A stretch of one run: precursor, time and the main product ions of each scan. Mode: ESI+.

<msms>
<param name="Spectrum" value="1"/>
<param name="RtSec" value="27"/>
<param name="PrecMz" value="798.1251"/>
<m_z>148.0750 160.0760 161.0793 177.1027 178.1026 622.0333</m_z>
<h>34 963 127 999 53 51</h>
</msms>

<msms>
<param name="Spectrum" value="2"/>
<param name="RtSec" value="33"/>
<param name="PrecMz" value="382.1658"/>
<m_z>84.9599 138.0222 156.0338 174.0444 184.0283 185.0300 192.0551 202.0392 203.0443 220.0498 221.0563 255.1065 283.0972 301.1067</m_z>
<h>53 38 105 76 858 61 36 999 72 303 29 29 178 42</h>
</msms>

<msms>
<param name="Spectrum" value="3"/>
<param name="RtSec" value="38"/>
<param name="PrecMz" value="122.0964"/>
<m_z>77.0381 78.0423 79.0543 95.0483 96.0519 103.0541 104.0579 105.0442 105.0697 106.0735</m_z>
<h>568 41 429 321 42 577 77 121 999 114</h>
</msms>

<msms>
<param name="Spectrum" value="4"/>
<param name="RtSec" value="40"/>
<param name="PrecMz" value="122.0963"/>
<m_z>77.0390 78.0418 79.0543 80.0581 81.0334 95.0488 103.0538 104.0579 105.0454 105.0700 106.0456 106.0722</m_z>
<h>461 54 389 54 25 214 666 46 193 999 34 179</h>
</msms>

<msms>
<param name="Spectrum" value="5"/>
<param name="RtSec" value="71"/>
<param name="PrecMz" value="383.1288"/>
<m_z>159.0919 221.0128 222.0171 223.0285 224.0314 225.0264 226.0340 239.0231 241.0305 242.0370 243.0376</m_z>
<h>44 310 64 999 105 466 52 146 199 71 42</h>
</msms>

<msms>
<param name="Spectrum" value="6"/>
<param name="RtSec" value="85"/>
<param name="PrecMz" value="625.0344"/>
<m_z>393.9720 475.9938 477.9899 540.0067 558.0190 622.0289 623.0320</m_z>
<h>25 22 39 116 33 999 167</h>
</msms>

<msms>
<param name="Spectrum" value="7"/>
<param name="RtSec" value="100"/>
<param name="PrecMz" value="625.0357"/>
<m_z>455.9877 475.9948 477.9895 540.0065 558.0174 622.0284 623.0323</m_z>
<h>20 28 45 120 41 999 177</h>
</msms>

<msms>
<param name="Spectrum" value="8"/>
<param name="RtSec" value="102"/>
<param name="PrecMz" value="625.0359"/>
<m_z>393.9706 475.9940 477.9913 540.0062 558.0162 622.0291 623.0320</m_z>
<h>25 27 43 117 40 999 169</h>
</msms>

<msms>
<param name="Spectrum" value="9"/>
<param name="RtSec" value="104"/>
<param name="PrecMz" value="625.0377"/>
<m_z>393.9717 475.9951 477.9899 540.0070 558.0170 622.0292 623.0317</m_z>
<h>25 21 37 113 38 999 168</h>
</msms>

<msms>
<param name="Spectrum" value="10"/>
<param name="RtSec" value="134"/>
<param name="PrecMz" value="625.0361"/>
<m_z>393.9719 455.9884 475.9941 477.9904 540.0071 558.0194 622.0289 623.0323</m_z>
<h>28 20 27 45 110 38 999 172</h>
</msms>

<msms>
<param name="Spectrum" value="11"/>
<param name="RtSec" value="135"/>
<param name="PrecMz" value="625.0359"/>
<m_z>393.9709 455.9879 475.9945 477.9903 540.0070 558.0194 622.0286 623.0327</m_z>
<h>27 22 27 47 124 35 999 176</h>
</msms>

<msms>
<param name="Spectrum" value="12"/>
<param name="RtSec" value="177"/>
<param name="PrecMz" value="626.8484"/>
<m_z>393.9717 415.9758 477.9949 478.9920 541.0185 542.0062 559.0273 560.0308 622.0358 622.9784 623.0312 624.0347 625.0377</m_z>
<h>37 28 46 34 36 123 52 40 79 42 398 999 120</h>
</msms>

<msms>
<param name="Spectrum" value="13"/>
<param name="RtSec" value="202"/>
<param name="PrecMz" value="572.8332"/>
<m_z>86.0947 130.0844 142.1241 147.1118 187.1440 188.1478 212.0676 215.1417 228.1394 229.0930 310.0668 344.1207 474.3195 523.2224</m_z>
<h>210 59 223 132 999 163 91 127 67 98 65 249 87 64</h>
</msms>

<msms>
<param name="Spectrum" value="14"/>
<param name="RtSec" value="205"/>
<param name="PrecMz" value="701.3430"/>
<m_z>86.0970 104.0527 159.0587 220.1344 225.1601 245.1886 248.1278 267.1148 275.1394 276.0675 293.0948 294.1000 302.1525 406.1794</m_z>
<h>126 232 273 315 117 243 237 430 115 114 999 218 125 311</h>
</msms>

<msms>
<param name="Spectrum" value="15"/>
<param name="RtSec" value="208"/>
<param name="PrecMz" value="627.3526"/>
<m_z>161.0966 166.0607 175.1183 207.1262 235.1173 533.8138 534.3193 535.3225 542.0094 623.9432 624.0336 625.0351 625.3439 627.3476</m_z>
<h>65 65 74 117 165 102 84 67 172 77 999 124 70 91</h>
</msms>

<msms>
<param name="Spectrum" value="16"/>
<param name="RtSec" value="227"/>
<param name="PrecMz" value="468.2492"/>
<m_z>109.0801 170.0966 241.1284 271.1368 285.1603 326.1748 343.1671 344.1737 345.1788 465.2722 468.2513</m_z>
<h>44 75 120 44 157 50 237 999 145 83 97</h>
</msms>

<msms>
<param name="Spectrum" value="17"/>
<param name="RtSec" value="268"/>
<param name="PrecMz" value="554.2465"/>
<m_z>148.0041 413.2573 481.2437 484.2515 500.2170 502.2597 518.2195 519.2274 536.2368 537.2440 538.2491 551.3709 554.2465</m_z>
<h>17 11 11 12 15 12 26 11 123 36 24 16 999</h>
</msms>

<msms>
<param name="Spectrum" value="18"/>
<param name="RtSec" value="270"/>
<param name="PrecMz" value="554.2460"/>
<m_z>148.0048 500.2134 502.2744 536.2305 537.2285 554.2468</m_z>
<h>43 34 43 121 26 999</h>
</msms>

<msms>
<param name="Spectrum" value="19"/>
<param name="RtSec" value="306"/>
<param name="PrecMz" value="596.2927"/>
<m_z>395.2879 505.2779 560.2821 578.2428 578.2827 594.2791 596.2919</m_z>
<h>19 23 31 21 56 64 999</h>
</msms>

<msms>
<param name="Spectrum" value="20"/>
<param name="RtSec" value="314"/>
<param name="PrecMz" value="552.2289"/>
<m_z>161.1340 395.2256 396.2293 413.2381 414.2373 431.2465 493.1930 494.1952 511.2042 512.2027 513.2028 529.2135 530.2214 547.2206</m_z>
<h>88 595 180 999 188 460 795 140 769 269 136 857 186 227</h>
</msms>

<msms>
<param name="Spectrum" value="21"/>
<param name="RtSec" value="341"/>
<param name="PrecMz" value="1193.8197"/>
<m_z>411.2504 413.2667 414.2702 415.2730 431.2773 803.5417 804.5461</m_z>
<h>21 999 266 34 35 126 65</h>
</msms>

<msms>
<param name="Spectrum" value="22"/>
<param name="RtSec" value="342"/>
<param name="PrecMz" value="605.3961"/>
<m_z>309.2571 355.2652 392.2477 400.2448 401.2530 408.2429 409.2462 409.7512 410.2569 418.2577 426.2549 426.7507 427.2184 445.2286</m_z>
<h>269 246 201 633 381 416 999 552 348 395 424 282 339 377</h>
</msms>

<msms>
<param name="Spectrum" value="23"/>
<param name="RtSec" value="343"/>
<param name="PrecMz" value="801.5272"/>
<m_z>411.2510 412.2543 413.2659 414.2691</m_z>
<h>999 262 165 34</h>
</msms>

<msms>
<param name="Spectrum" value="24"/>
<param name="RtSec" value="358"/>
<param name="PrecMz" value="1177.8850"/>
<m_z>339.2690 357.2794 358.2825 359.2856 375.2895 376.2930 393.2998 767.5811 785.5920 786.5950 787.6003</m_z>
<h>61 999 255 32 183 47 21 29 151 83 22</h>
</msms>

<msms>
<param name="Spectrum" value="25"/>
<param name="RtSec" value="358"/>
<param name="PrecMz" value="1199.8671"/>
<m_z>413.2666 414.2711 415.2822 416.2860 417.2894 433.2924 434.2968 807.5729 808.5770 809.5798</m_z>
<h>96 27 999 258 40 140 34 180 95 26</h>
</msms>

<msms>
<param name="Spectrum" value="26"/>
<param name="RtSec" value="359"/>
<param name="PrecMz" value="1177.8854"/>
<m_z>339.2691 357.2795 358.2827 359.2861 375.2897 376.2932 393.3007 767.5820 785.5922 786.5957</m_z>
<h>59 999 260 33 185 47 21 26 135 72</h>
</msms>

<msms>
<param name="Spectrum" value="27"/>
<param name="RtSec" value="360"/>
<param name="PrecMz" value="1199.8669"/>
<m_z>413.2664 414.2704 415.2824 416.2859 417.2890 433.2934 434.2957 807.5742 808.5775 809.5793</m_z>
<h>243 70 999 260 43 143 37 181 92 27</h>
</msms>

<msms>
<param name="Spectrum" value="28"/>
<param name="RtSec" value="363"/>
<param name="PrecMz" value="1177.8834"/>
<m_z>215.1801 339.2706 355.2633 356.2645 357.2796 358.2833 359.2825 373.2703 374.2784 375.2884 376.2983 783.5768 785.5964 786.5980</m_z>
<h>23 46 58 28 999 267 35 49 42 140 43 35 87 60</h>
</msms>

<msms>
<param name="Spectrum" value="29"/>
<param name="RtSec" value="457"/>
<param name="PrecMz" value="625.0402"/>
<m_z>393.9714 455.9884 475.9947 477.9913 540.0075 558.0170 622.0297 623.0331</m_z>
<h>27 20 25 39 114 42 999 166</h>
</msms>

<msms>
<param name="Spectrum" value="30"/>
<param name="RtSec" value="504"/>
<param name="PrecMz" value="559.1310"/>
<m_z>223.0646 224.0636 225.0584 227.0448 281.0512 285.0130 287.0094 299.0607 300.0592 301.0603 355.0712 357.0688 358.0635 559.1317</m_z>
<h>80 40 94 41 33 56 119 69 44 52 64 118 37 999</h>
</msms>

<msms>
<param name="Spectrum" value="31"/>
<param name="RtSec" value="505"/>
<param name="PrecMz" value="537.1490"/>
<m_z>73.0475 207.0331 223.0644 225.0437 256.2642 266.9999 281.0529 285.0093 287.0088 299.0613 355.0694 356.0731 357.0689 371.1023</m_z>
<h>248 131 517 385 137 388 277 571 160 447 999 460 254 193</h>
</msms>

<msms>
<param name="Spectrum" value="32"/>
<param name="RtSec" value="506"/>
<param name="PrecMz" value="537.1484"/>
<m_z>207.0315 223.0635 224.0639 225.0426 266.9973 281.0526 282.2795 285.0096 287.0023 299.0628 355.0697 356.0697 357.0656 371.1000</m_z>
<h>144 560 126 357 305 230 155 657 122 623 999 267 269 175</h>
</msms>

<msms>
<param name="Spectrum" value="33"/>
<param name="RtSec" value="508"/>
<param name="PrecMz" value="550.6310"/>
<m_z>73.0462 207.0313 223.0627 225.0430 266.9987 281.0509 285.0108 286.0108 299.0630 355.0706 359.0305 371.1018 550.6293</m_z>
<h>79 42 254 201 56 48 181 40 268 372 69 48 999</h>
</msms>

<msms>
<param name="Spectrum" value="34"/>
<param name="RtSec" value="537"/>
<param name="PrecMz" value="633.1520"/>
<m_z>223.0618 224.0629 281.0514 282.0543 283.0500 285.0101 287.0089 299.0661 355.0671 356.0683 357.0674 358.0686 373.0995 633.1496</m_z>
<h>52 69 44 39 39 56 44 39 76 90 165 73 41 999</h>
</msms>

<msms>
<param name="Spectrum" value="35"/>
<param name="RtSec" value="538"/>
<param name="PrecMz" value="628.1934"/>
<m_z>223.0644 225.0457 267.0002 281.0509 285.0116 299.0621 300.0646 341.0192 355.0701 356.0699 357.0697 359.0281 371.1017 429.0870</m_z>
<h>444 140 163 158 352 341 104 112 999 315 129 205 221 112</h>
</msms>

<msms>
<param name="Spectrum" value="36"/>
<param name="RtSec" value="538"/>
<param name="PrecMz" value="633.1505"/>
<m_z>223.0633 224.0662 225.0527 285.0120 286.0093 287.0060 299.0595 301.0619 355.0683 356.0689 357.0685 358.0662 361.0274 633.1512</m_z>
<h>90 40 75 55 47 53 52 42 107 93 179 56 50 999</h>
</msms>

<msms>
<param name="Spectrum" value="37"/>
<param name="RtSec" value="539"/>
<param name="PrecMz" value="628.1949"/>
<m_z>223.0645 224.0632 225.0437 266.9998 281.0515 285.0097 286.0132 299.0631 300.0620 355.0701 356.0709 357.0683 359.0289 371.1036</m_z>
<h>436 91 215 200 158 343 109 379 87 999 292 125 186 178</h>
</msms>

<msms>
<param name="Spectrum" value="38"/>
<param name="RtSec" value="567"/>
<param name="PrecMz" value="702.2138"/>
<m_z>223.0639 224.0645 266.9996 281.0522 285.0103 299.0621 300.0609 341.0179 355.0707 356.0710 359.0297 360.0270 371.0993 429.0905</m_z>
<h>549 139 130 183 199 333 230 231 999 563 410 154 298 329</h>
</msms>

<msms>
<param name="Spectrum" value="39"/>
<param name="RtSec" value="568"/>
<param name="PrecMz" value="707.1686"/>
<m_z>223.0632 225.0578 287.0067 299.0621 301.0616 355.0714 356.0727 357.0674 358.0716 359.0270 361.0260 371.1030 373.1013 707.1686</m_z>
<h>45 29 29 43 33 67 50 99 33 29 34 33 35 999</h>
</msms>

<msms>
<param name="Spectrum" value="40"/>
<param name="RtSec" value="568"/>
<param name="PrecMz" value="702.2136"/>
<m_z>223.0642 225.0434 266.9993 281.0518 285.0108 299.0613 300.0653 341.0205 355.0699 356.0714 357.0728 359.0291 371.1018 429.0865</m_z>
<h>377 151 117 165 258 321 114 132 999 350 202 340 262 201</h>
</msms>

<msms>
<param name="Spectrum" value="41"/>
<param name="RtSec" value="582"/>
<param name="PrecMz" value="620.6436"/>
<m_z>289.9454 331.9536 351.9603 373.9656 393.9725 413.9769 415.9743 455.9890 457.9833 475.9943 477.9894 540.0066 541.0087 558.0167</m_z>
<h>76 108 76 49 224 177 123 190 61 208 363 999 112 306</h>
</msms>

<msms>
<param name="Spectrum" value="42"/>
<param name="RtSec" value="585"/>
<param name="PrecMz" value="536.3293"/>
<m_z>253.0452 266.9969 281.2958 282.2785 283.2825 285.0086 299.0638 299.3034 309.1050 318.7921 365.1709 366.1767 421.2258 533.3756</m_z>
<h>284 76 203 999 159 76 138 168 421 95 457 125 127 79</h>
</msms>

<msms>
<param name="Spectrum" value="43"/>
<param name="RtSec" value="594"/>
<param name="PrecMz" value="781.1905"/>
<m_z>223.0630 281.0524 299.0610 300.0622 355.0710 356.0723 357.0690 359.0305 361.0280 371.1020 372.0991 373.1013 431.0872 781.1893</m_z>
<h>114 46 80 57 159 170 195 53 46 72 45 65 65 999</h>
</msms>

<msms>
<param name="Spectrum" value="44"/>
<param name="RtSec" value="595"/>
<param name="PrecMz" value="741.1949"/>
<m_z>147.0647 149.0455 167.0563 221.0820 239.0952 281.0523 299.0615 300.0633 341.0183 355.0685 359.0287 415.0375 416.0362 429.0872</m_z>
<h>242 435 218 192 211 528 999 276 221 274 491 348 185 168</h>
</msms>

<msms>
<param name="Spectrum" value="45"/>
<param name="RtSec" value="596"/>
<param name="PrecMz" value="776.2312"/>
<m_z>149.0446 223.0645 281.0537 285.0105 299.0622 300.0622 355.0709 356.0700 357.0713 359.0284 360.0294 371.1008 372.1034 429.0875</m_z>
<h>106 249 124 170 298 124 999 282 217 299 109 273 114 218</h>
</msms>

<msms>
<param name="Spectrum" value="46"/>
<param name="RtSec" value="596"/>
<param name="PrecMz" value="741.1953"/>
<m_z>149.0450 167.0549 221.0850 225.0428 239.0958 281.0513 282.0509 299.0615 300.0630 341.0196 355.0702 359.0279 360.0311 415.0377</m_z>
<h>343 259 213 223 326 485 207 999 277 266 279 476 193 334</h>
</msms>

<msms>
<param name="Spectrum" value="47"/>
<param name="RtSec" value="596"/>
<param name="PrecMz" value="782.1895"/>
<m_z>223.0622 285.0076 286.0097 299.0611 301.0583 355.0710 356.0705 357.0682 358.0657 360.0270 361.0292 373.1057 430.0911 782.1892</m_z>
<h>40 44 31 31 46 62 77 150 83 37 50 52 35 999</h>
</msms>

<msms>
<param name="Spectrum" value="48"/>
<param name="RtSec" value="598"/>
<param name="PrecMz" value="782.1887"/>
<m_z>223.0664 225.0585 285.0076 287.0062 299.0634 300.0610 355.0708 356.0677 357.0672 358.0692 360.0338 361.0217 372.1085 782.1877</m_z>
<h>63 58 45 40 55 48 77 105 108 110 51 69 41 999</h>
</msms>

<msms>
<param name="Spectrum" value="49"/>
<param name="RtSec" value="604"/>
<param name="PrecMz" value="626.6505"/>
<m_z>190.9022 331.9532 393.9767 415.9723 477.9917 478.9912 541.0137 542.0150 559.0224 560.0164 622.0353 623.0316 624.0343 625.0384</m_z>
<h>45 42 51 33 40 68 156 49 70 33 46 999 955 51</h>
</msms>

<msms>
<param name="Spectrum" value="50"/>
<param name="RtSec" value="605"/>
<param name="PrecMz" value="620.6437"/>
<m_z>331.9546 351.9596 353.9564 393.9702 413.9773 415.9731 455.9876 457.9846 475.9935 477.9886 540.0065 541.0089 558.0168 559.0251</m_z>
<h>96 81 41 207 127 118 178 48 198 378 999 105 339 40</h>
</msms>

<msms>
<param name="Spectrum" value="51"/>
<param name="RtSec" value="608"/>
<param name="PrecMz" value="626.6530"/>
<m_z>190.9009 290.9381 355.0705 394.9743 415.9724 478.9932 540.0020 541.0135 542.0109 559.0194 622.0333 623.0321 624.0328 625.0386</m_z>
<h>94 40 65 85 49 63 51 219 67 78 68 999 828 69</h>
</msms>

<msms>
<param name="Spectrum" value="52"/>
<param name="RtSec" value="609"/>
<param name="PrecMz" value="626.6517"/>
<m_z>331.9579 355.0783 394.9679 415.9712 477.9930 478.9952 540.0090 541.0076 542.0164 559.0180 622.0333 623.0323 624.0344 625.0337</m_z>
<h>36 39 44 49 35 60 38 179 89 56 49 999 634 64</h>
</msms>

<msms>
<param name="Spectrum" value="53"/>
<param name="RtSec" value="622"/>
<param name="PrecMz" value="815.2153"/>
<m_z>149.0464 167.0558 221.0839 225.0428 239.0948 281.0519 285.0116 299.0623 300.0636 355.0705 356.0726 357.0679 359.0298 415.0335</m_z>
<h>205 168 313 143 390 235 274 649 158 999 433 235 229 147</h>
</msms>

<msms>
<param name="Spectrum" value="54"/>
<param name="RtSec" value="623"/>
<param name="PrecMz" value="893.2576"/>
<m_z>167.0562 223.0641 239.0950 281.0520 285.0101 299.0639 341.0171 355.0707 356.0694 357.0695 359.0274 371.1015 429.0887 430.0858</m_z>
<h>98 168 120 180 141 303 111 999 381 206 200 183 315 112</h>
</msms>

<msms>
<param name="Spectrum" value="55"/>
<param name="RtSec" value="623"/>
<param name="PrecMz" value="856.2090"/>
<m_z>223.0628 299.0631 300.0590 301.0599 355.0710 356.0709 357.0674 358.0688 359.0323 360.0298 361.0255 362.0242 373.1004 856.2055</m_z>
<h>180 134 185 162 389 378 602 213 145 151 186 115 214 999</h>
</msms>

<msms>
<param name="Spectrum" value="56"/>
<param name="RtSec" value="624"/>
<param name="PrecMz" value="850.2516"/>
<m_z>223.0640 285.0097 299.0628 300.0635 341.0158 355.0711 356.0708 357.0688 359.0294 360.0288 371.1019 372.1039 429.0890 430.0890</m_z>
<h>232 165 320 102 157 999 370 243 299 118 396 154 216 105</h>
</msms>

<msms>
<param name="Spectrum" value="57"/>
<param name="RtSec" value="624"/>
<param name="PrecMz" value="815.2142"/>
<m_z>149.0450 167.0555 221.0850 225.0436 239.0965 281.0509 285.0099 299.0614 300.0644 355.0699 356.0721 357.0678 359.0287 415.0367</m_z>
<h>161 173 283 162 388 301 249 601 203 999 368 202 280 212</h>
</msms>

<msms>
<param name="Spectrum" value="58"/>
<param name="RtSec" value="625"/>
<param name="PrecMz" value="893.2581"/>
<m_z>149.0453 221.0844 223.0627 239.0943 281.0498 285.0126 299.0626 355.0707 356.0722 357.0695 359.0299 371.1052 372.1070 429.0890</m_z>
<h>101 109 183 107 103 157 247 999 321 197 224 218 109 260</h>
</msms>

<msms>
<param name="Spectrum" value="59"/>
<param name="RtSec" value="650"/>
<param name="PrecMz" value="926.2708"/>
<m_z>223.0630 285.0086 299.0640 341.0218 355.0697 356.0728 357.0676 359.0280 371.1024 372.1019 429.0890 430.0912 431.0864 445.1190</m_z>
<h>242 127 317 162 999 461 302 373 575 125 340 181 127 214</h>
</msms>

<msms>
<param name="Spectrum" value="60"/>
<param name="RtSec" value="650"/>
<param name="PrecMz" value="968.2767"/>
<m_z>281.0504 285.0118 299.0595 341.0197 355.0717 356.0712 357.0660 359.0302 360.0313 371.1023 429.0887 430.0900 431.0836 445.1209</m_z>
<h>150 111 267 199 999 277 164 362 117 340 439 199 144 136</h>
</msms>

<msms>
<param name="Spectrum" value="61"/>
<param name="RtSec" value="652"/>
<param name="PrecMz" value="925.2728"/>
<m_z>223.0629 281.0518 285.0109 299.0639 341.0192 355.0695 356.0700 357.0670 359.0278 371.1006 372.1004 429.0888 445.1214 922.0081</m_z>
<h>150 104 129 245 171 999 266 193 266 389 172 297 116 106</h>
</msms>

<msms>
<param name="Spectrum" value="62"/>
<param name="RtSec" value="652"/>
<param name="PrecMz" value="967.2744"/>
<m_z>223.0627 239.0943 299.0598 341.0199 355.0706 356.0735 357.0697 359.0308 371.1019 372.0996 429.0881 430.0902 431.0875 445.1193</m_z>
<h>193 182 192 212 999 333 231 372 515 164 615 206 147 155</h>
</msms>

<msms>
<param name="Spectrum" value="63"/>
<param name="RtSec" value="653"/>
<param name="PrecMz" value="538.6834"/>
<m_z>223.0627 281.2925 282.2804 283.2852 284.2901 299.0603 299.3048 318.7905 336.8074 355.0685 363.7940 381.8018 408.7789 444.8020</m_z>
<h>98 178 999 198 95 135 159 242 99 209 256 127 115 99</h>
</msms>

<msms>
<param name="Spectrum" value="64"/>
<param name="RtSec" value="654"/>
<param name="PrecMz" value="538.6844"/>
<m_z>281.2982 282.2807 283.2834 285.0121 299.3060 318.7908 336.8058 355.0714 356.0696 363.7860 381.8051 408.7847 426.7979 453.7962</m_z>
<h>97 999 138 72 201 84 101 92 115 125 110 191 157 88</h>
</msms>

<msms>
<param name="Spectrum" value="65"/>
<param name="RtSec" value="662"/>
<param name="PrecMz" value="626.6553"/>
<m_z>190.9011 355.0666 394.9710 477.9888 478.9892 540.0065 541.0043 542.0172 559.0219 560.0178 622.0305 623.0323 624.0349 625.0345</m_z>
<h>45 32 31 29 57 40 125 74 54 33 72 999 719 76</h>
</msms>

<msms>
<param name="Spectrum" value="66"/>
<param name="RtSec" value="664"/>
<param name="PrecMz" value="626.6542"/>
<m_z>190.9039 394.9731 457.9954 475.9935 476.9944 477.9970 478.9955 541.0083 542.0145 559.0247 622.0175 623.0316 624.0348 625.0328</m_z>
<h>38 35 37 36 35 51 50 140 43 40 50 999 737 50</h>
</msms>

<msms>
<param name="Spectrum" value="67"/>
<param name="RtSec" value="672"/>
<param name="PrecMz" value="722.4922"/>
<m_z>190.9004 439.2025 440.2061 495.2657 496.2702 551.3292 552.3328 607.3894 608.3976 663.4506 664.4548 665.4594 685.4354 686.4409</m_z>
<h>30 137 32 548 136 619 226 619 237 427 237 62 999 258</h>
</msms>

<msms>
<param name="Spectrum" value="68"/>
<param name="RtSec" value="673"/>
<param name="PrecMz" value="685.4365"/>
<m_z>190.9010 685.4362</m_z>
<h>8 999</h>
</msms>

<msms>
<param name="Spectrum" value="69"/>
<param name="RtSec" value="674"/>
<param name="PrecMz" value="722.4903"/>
<m_z>439.2105 440.2098 495.2668 496.2718 551.3304 552.3337 607.3922 608.3969 609.4019 663.4539 664.4575 665.4606 685.4368 686.4369</m_z>
<h>77 32 491 160 504 201 537 220 46 287 154 31 999 238</h>
</msms>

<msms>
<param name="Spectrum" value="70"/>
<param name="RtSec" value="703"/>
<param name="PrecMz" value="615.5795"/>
<m_z>115.9647 615.5792</m_z>
<h>34 999</h>
</msms>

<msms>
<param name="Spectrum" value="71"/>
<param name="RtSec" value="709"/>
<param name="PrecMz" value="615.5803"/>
<m_z>140.9733 615.5803</m_z>
<h>13 999</h>
</msms>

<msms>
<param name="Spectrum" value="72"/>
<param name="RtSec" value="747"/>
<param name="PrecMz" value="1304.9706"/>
<m_z>622.0320 681.9595 683.9512 684.9622 685.9498 701.8900 701.9609 702.9727 703.9628 704.9629 711.9581 713.9582 1304.9844</m_z>
<h>92 41 307 70 149 40 999 115 594 46 146 94 268</h>
</msms>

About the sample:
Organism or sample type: Acinonyx jubatus
MS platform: maXis
Study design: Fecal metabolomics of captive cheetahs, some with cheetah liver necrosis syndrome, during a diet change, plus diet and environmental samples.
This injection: material: feces; time: day 11 of diet change; health: healthy
Dataset: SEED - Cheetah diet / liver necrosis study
